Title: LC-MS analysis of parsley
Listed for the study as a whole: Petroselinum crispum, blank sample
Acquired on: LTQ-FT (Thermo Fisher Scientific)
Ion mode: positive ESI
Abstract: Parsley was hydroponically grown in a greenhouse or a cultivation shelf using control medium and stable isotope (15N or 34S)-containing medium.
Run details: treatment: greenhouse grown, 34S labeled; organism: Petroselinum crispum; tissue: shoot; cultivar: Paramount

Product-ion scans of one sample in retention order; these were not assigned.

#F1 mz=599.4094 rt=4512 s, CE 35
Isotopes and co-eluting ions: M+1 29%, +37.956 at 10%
207.086 / 0.05
221.060 / 0.17
299.272 / 0.05
303.190 / 0.05
364.320 / 0.05
365.402 / 0.05
377.261 / 0.09
385.318 / 0.04
389.266 / 0.14
390.262 / 0.05
401.492 / 0.05
441.425 / 0.08
453.917 / 0.05
507.363 / 1.00
508.323 / 0.05
563.417 / 0.19
581.365 / 0.79

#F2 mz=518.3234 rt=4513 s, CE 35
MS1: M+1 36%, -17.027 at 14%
183.968 / 1.00
500.367 / 0.69

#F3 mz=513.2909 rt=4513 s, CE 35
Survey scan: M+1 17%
166.964 / 0.19
210.000 / 0.33
234.985 / 0.14
259.305 / 0.17
261.174 / 0.42
281.126 / 0.10
299.172 / 0.25
329.184 / 0.10
341.260 / 0.13
365.364 / 0.16
371.285 / 0.11
388.332 / 0.22
398.424 / 0.13
399.223 / 0.17
415.481 / 0.29
419.145 / 0.13
423.850 / 0.21
429.661 / 0.11
439.727 / 0.11
449.349 / 0.37
450.804 / 0.19
453.081 / 0.48
465.180 / 0.12
467.151 / 0.13
468.144 / 0.16
476.950 / 0.19
478.723 / 0.29
495.273 / 1.00

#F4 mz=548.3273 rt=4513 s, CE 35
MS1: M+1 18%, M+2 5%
190.986 / 0.15
206.984 / 0.16
208.078 / 0.10
209.131 / 0.15
219.043 / 0.12
221.025 / 0.08
234.953 / 0.20
236.022 / 0.09
251.024 / 0.16
252.108 / 0.25
253.146 / 0.21
265.137 / 0.12
278.886 / 0.15
279.958 / 0.12
294.843 / 0.09
295.947 / 0.14
296.970 / 0.12
322.998 / 0.35
324.028 / 0.38
325.073 / 0.13
351.987 / 0.17
352.893 / 0.10
369.922 / 0.08
396.073 / 0.08
472.061 / 0.12
513.376 / 0.49
514.064 / 1.00
514.937 / 0.98

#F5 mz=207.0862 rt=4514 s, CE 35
68.920 / 0.04
82.925 / 0.04
88.866 / 0.22
110.909 / 0.09
128.934 / 0.22
133.007 / 0.54
144.994 / 0.29
147.038 / 0.15
149.061 / 0.05
151.051 / 0.84
163.044 / 0.07
176.030 / 0.15
177.059 / 0.11
179.084 / 0.09
188.988 / 1.00
192.042 / 0.04

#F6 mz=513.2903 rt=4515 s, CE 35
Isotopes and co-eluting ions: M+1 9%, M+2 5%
183.939 / 0.37
230.890 / 0.42
257.107 / 0.27
265.254 / 0.20
267.321 / 0.38
319.941 / 0.35
323.288 / 0.75
327.277 / 0.30
332.117 / 0.55
335.305 / 0.49
367.398 / 0.36
377.177 / 0.23
383.289 / 0.32
399.043 / 0.24
406.183 / 1.00
406.900 / 0.27
414.730 / 0.23
439.506 / 0.51
451.292 / 0.73
454.097 / 0.85
455.070 / 0.24
459.385 / 0.29
467.316 / 0.33
472.763 / 0.71
477.184 / 0.27
483.248 / 0.26
485.155 / 0.32
498.222 / 0.32

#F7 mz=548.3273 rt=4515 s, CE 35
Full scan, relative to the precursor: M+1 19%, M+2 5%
190.929 / 0.11
206.980 / 0.10
208.050 / 0.10
208.987 / 0.17
218.973 / 0.07
221.077 / 0.09
234.983 / 0.16
236.017 / 0.07
251.018 / 0.20
252.071 / 0.25
253.023 / 0.20
264.031 / 0.09
265.153 / 0.10
278.956 / 0.13
279.999 / 0.09
281.062 / 0.07
294.852 / 0.08
295.980 / 0.10
297.042 / 0.10
322.961 / 0.36
324.011 / 0.28
324.997 / 0.13
350.855 / 0.07
353.031 / 0.11
471.521 / 0.10
512.874 / 0.07
513.819 / 0.93
514.932 / 1.00

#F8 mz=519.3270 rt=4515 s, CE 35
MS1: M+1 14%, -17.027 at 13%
184.018 / 0.51
185.124 / 0.12
271.065 / 1.00
433.118 / 0.18
475.195 / 0.04
501.317 / 0.43

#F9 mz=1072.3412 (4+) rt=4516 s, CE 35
409.287 / 0.17
650.292 / 0.06
778.526 / 0.05
789.215 / 0.07
842.969 / 0.09
844.762 / 0.16
909.124 / 1.00
910.219 / 0.11
1007.033 / 0.07
1210.761 / 0.11
1212.280 / 0.08
1222.543 / 0.06
1225.778 / 0.16
1234.921 / 0.97
1236.283 / 0.42
1248.958 / 0.05
1258.644 / 0.07
1259.888 / 0.20
1260.515 / 0.05
1292.807 / 0.70
1293.607 / 0.06
1300.623 / 0.14
1321.735 / 0.34
1343.044 / 0.05
1687.625 / 0.08
1689.950 / 0.07
1818.008 / 0.11
1981.192 / 0.06

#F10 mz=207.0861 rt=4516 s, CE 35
68.952 / 0.08
88.988 / 0.21
111.002 / 0.10
129.011 / 0.22
133.057 / 0.44
145.054 / 0.28
146.924 / 0.26
151.005 / 0.91
161.121 / 0.05
163.078 / 0.11
176.039 / 0.16
177.127 / 0.11
179.122 / 0.08
189.111 / 1.00

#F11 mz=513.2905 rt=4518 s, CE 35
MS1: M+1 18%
184.037 / 0.13
184.941 / 0.14
209.887 / 0.32
222.163 / 0.23
237.259 / 0.15
241.170 / 0.14
294.117 / 0.09
310.090 / 0.34
310.699 / 0.19
313.178 / 0.12
342.157 / 0.12
355.148 / 0.15
362.353 / 0.09
373.442 / 0.17
382.094 / 0.19
388.689 / 0.14
432.894 / 0.55
435.372 / 0.24
439.277 / 0.15
440.222 / 0.23
456.404 / 0.36
465.139 / 0.22
467.488 / 0.34
469.077 / 0.15
486.479 / 0.12
496.088 / 0.89
497.215 / 1.00
504.549 / 0.36

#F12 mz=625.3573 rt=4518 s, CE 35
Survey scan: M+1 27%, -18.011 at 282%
211.244 / 0.15
224.238 / 0.10
269.003 / 0.09
282.997 / 0.08
301.150 / 0.35
341.268 / 0.11
384.316 / 0.09
407.787 / 0.11
411.122 / 0.13
417.380 / 0.08
427.281 / 0.12
437.162 / 0.19
437.790 / 0.09
445.991 / 0.07
453.184 / 0.14
467.234 / 0.12
495.297 / 0.14
496.519 / 0.12
501.982 / 0.13
507.503 / 0.07
523.510 / 0.11
535.321 / 0.10
551.172 / 0.12
570.302 / 0.08
579.210 / 0.08
590.058 / 0.15
607.231 / 1.00
608.143 / 0.17

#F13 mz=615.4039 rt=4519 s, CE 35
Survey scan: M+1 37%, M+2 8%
221.184 / 0.13
237.196 / 0.04
287.313 / 0.04
377.128 / 0.04
389.335 / 0.08
411.262 / 0.05
457.357 / 0.04
505.394 / 0.09
509.420 / 0.05
523.392 / 1.00
541.320 / 0.05
557.527 / 0.06
579.488 / 0.08
597.402 / 0.75

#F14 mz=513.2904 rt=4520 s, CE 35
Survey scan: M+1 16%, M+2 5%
189.876 / 0.09
193.200 / 0.08
267.257 / 0.07
277.246 / 0.06
311.333 / 0.12
330.379 / 0.39
340.933 / 0.18
362.235 / 0.19
379.008 / 0.09
382.094 / 0.11
396.066 / 0.05
429.382 / 0.19
443.097 / 0.18
447.225 / 0.14
453.469 / 0.17
454.197 / 0.08
456.195 / 0.08
457.235 / 0.31
468.332 / 0.40
479.114 / 0.10
483.038 / 0.06
496.338 / 1.00
499.367 / 0.16
500.151 / 0.08
505.388 / 0.18

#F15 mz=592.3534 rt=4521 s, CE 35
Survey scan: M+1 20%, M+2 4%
191.016 / 0.29
207.052 / 0.20
219.024 / 0.26
234.988 / 0.44
251.012 / 0.48
263.101 / 0.21
278.991 / 0.23
294.891 / 0.16
306.993 / 0.10
321.070 / 0.05
322.887 / 0.63
338.910 / 0.12
351.047 / 0.14
365.156 / 0.05
366.976 / 0.28
394.870 / 0.10
413.003 / 0.11
466.902 / 0.04
485.045 / 0.09
514.703 / 0.06
555.320 / 0.04
556.871 / 1.00

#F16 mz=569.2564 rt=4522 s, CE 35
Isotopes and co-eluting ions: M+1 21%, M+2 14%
208.089 / 0.22
213.172 / 0.20
220.044 / 0.21
267.280 / 0.36
299.181 / 0.30
317.189 / 0.17
341.074 / 0.27
361.177 / 0.24
367.741 / 0.68
381.023 / 0.20
383.299 / 0.37
391.247 / 0.24
393.029 / 0.16
396.236 / 0.25
398.084 / 0.17
408.190 / 0.20
413.483 / 0.17
424.257 / 0.20
430.131 / 0.31
455.096 / 0.40
493.471 / 0.30
495.286 / 0.42
511.474 / 0.19
524.594 / 0.25
533.276 / 0.48
550.514 / 0.18
551.335 / 1.00
560.084 / 0.68

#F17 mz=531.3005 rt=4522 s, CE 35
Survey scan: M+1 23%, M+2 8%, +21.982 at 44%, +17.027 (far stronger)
165.082 / 0.16
180.878 / 0.44
242.944 / 0.22
259.144 / 0.16
308.905 / 0.31
339.158 / 0.25
355.364 / 0.50
359.098 / 0.23
377.178 / 0.31
383.331 / 0.17
457.261 / 1.00
461.422 / 0.25
479.764 / 0.15
485.565 / 0.10
495.367 / 0.33
504.182 / 0.46
513.163 / 0.90
514.387 / 0.79

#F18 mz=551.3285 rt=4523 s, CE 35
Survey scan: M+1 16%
190.922 / 0.09
193.077 / 0.08
208.212 / 0.07
209.042 / 0.11
234.825 / 0.07
236.847 / 0.08
251.143 / 0.11
252.079 / 0.08
253.026 / 0.22
254.070 / 0.07
265.118 / 0.11
279.918 / 0.06
280.938 / 0.09
296.988 / 0.13
298.071 / 0.07
308.727 / 0.06
322.879 / 0.23
324.070 / 0.11
325.051 / 0.24
326.033 / 0.07
352.819 / 0.07
353.912 / 0.08
370.809 / 0.06
395.787 / 0.06
396.880 / 0.07
514.068 / 0.09
514.935 / 1.00
515.927 / 0.61

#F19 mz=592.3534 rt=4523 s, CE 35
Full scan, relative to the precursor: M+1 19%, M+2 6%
191.020 / 0.38
207.060 / 0.26
219.063 / 0.34
235.140 / 0.41
251.010 / 0.54
263.148 / 0.33
278.936 / 0.30
294.956 / 0.25
306.888 / 0.11
321.082 / 0.04
323.104 / 0.64
338.788 / 0.07
350.422 / 0.05
351.045 / 0.13
365.217 / 0.06
367.096 / 0.35
382.708 / 0.06
394.690 / 0.10
412.963 / 0.16
485.012 / 0.06
514.777 / 0.07
555.983 / 0.11
556.778 / 1.00

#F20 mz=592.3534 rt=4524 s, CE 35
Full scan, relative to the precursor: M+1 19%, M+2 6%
191.084 / 0.34
192.027 / 0.12
206.967 / 0.12
208.034 / 0.12
218.993 / 0.22
220.017 / 0.29
234.911 / 0.36
235.847 / 0.19
251.059 / 0.29
252.100 / 0.53
262.962 / 0.23
264.173 / 0.24
278.951 / 0.17
295.142 / 0.15
296.099 / 0.20
306.853 / 0.09
322.841 / 0.53
324.035 / 0.54
339.286 / 0.12
352.074 / 0.16
365.932 / 0.11
366.877 / 0.25
367.915 / 0.33
395.961 / 0.09
485.823 / 0.11
515.781 / 0.11
557.134 / 0.19
557.968 / 1.00

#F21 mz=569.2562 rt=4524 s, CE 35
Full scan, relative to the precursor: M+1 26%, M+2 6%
221.137 / 0.11
231.819 / 0.12
335.088 / 0.09
341.327 / 0.09
343.205 / 0.14
361.183 / 0.13
386.187 / 0.08
397.350 / 0.15
398.248 / 0.15
409.295 / 0.17
411.267 / 0.20
412.190 / 0.15
415.416 / 0.13
479.223 / 0.19
481.855 / 0.10
483.347 / 0.34
495.196 / 0.09
508.088 / 0.13
508.897 / 0.12
517.375 / 0.10
523.333 / 0.17
525.630 / 0.16
527.516 / 0.12
533.429 / 0.20
541.472 / 0.16
544.905 / 0.08
551.122 / 1.00
551.780 / 0.09

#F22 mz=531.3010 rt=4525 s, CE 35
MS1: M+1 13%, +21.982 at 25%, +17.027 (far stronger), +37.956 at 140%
159.036 / 0.27
165.097 / 0.44
240.911 / 0.25
274.185 / 0.44
279.162 / 0.25
283.049 / 0.61
292.268 / 0.34
349.254 / 0.25
359.053 / 0.31
368.303 / 0.25
384.175 / 0.97
386.234 / 0.56
399.862 / 0.25
411.186 / 0.44
435.389 / 0.42
439.404 / 0.38
443.349 / 0.94
446.922 / 0.40
464.470 / 0.53
471.148 / 0.31
472.769 / 0.27
473.465 / 0.31
486.099 / 0.29
486.901 / 0.27
499.237 / 0.39
503.308 / 0.59
507.710 / 0.59
513.504 / 1.00

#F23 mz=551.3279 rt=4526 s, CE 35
190.979 / 0.08
192.085 / 0.10
209.022 / 0.16
210.121 / 0.08
221.055 / 0.17
234.977 / 0.13
236.005 / 0.10
237.059 / 0.12
251.005 / 0.08
253.021 / 0.34
254.043 / 0.12
265.055 / 0.14
279.032 / 0.08
280.080 / 0.10
281.047 / 0.12
296.769 / 0.16
297.909 / 0.09
323.168 / 0.18
323.911 / 0.16
324.971 / 0.21
326.125 / 0.12
340.767 / 0.11
352.877 / 0.12
396.722 / 0.11
473.848 / 0.08
514.158 / 0.17
514.954 / 1.00
515.890 / 0.77

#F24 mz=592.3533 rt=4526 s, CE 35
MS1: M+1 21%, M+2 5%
190.957 / 0.18
192.041 / 0.10
206.972 / 0.19
207.874 / 0.10
220.084 / 0.07
234.908 / 0.25
236.062 / 0.24
251.229 / 0.10
252.162 / 0.14
263.069 / 0.06
264.096 / 0.18
271.101 / 0.14
279.132 / 0.17
294.998 / 0.05
296.076 / 0.15
322.933 / 0.26
324.015 / 0.40
350.686 / 0.09
351.686 / 0.07
366.673 / 0.21
367.876 / 0.27
370.020 / 0.10
395.022 / 0.05
413.664 / 0.06
449.925 / 0.19
461.266 / 0.06
556.773 / 0.08
557.869 / 1.00

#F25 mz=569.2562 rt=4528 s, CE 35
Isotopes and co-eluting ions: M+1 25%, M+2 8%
193.214 / 0.24
209.002 / 0.21
236.909 / 0.24
268.067 / 0.21
307.111 / 0.25
323.117 / 0.33
341.004 / 0.48
347.828 / 0.23
361.064 / 0.48
403.279 / 0.23
411.740 / 0.24
415.231 / 0.21
437.403 / 0.21
450.293 / 0.22
464.499 / 0.21
469.295 / 0.44
489.391 / 0.27
509.266 / 0.66
510.334 / 0.39
512.396 / 0.34
522.197 / 0.23
523.532 / 0.83
524.327 / 0.77
549.194 / 0.21
551.401 / 0.88
552.437 / 0.47
553.259 / 1.00
561.166 / 0.27

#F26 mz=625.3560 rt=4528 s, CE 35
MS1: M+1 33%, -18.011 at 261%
285.148 / 0.14
339.211 / 0.96
341.293 / 0.13
381.078 / 0.22
413.190 / 0.14
423.356 / 0.13
433.107 / 0.48
437.336 / 0.60
451.362 / 0.15
453.057 / 0.27
459.675 / 0.15
463.317 / 0.31
471.677 / 0.26
481.903 / 0.36
491.318 / 0.18
493.431 / 0.16
495.180 / 0.39
520.674 / 0.13
525.269 / 0.20
537.404 / 0.28
544.046 / 0.13
551.329 / 0.28
553.494 / 0.21
569.547 / 0.17
573.572 / 0.18
579.251 / 0.32
584.652 / 0.39
607.255 / 1.00

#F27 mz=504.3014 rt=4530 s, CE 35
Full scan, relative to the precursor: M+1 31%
191.091 / 0.05
207.009 / 0.26
209.939 / 0.04
234.766 / 0.04
251.085 / 0.62
263.191 / 0.04
278.881 / 0.05
287.099 / 0.08
295.004 / 0.10
350.425 / 0.10
351.154 / 0.07
368.965 / 0.05
374.241 / 0.07
378.769 / 0.05
385.850 / 0.04
387.072 / 0.07
394.863 / 0.08
396.813 / 0.10
404.800 / 0.05
418.311 / 0.06
422.716 / 0.21
423.378 / 0.10
426.907 / 0.09
448.015 / 0.04
468.416 / 0.26
469.046 / 1.00
486.301 / 0.14
486.980 / 0.08

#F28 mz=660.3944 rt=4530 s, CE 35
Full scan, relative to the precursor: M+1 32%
375.202 / 0.04
428.461 / 0.04
445.439 / 0.09
446.376 / 0.35
463.260 / 0.26
464.416 / 0.94
607.759 / 0.13
608.429 / 1.00
643.336 / 0.12

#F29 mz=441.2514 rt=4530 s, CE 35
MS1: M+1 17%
207.163 / 0.15
225.111 / 0.14
237.109 / 0.11
273.077 / 0.12
279.238 / 0.18
297.305 / 0.12
298.263 / 0.25
303.336 / 0.10
310.995 / 0.14
333.345 / 0.09
335.112 / 0.23
339.186 / 0.18
341.128 / 0.12
346.726 / 0.33
353.314 / 0.22
354.847 / 0.34
360.111 / 0.12
366.973 / 0.21
367.896 / 0.46
370.167 / 0.13
378.113 / 0.10
383.422 / 0.48
397.393 / 0.45
399.190 / 0.22
411.257 / 0.26
422.656 / 0.24
423.511 / 1.00
431.949 / 0.13

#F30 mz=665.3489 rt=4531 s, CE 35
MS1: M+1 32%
453.269 / 1.00
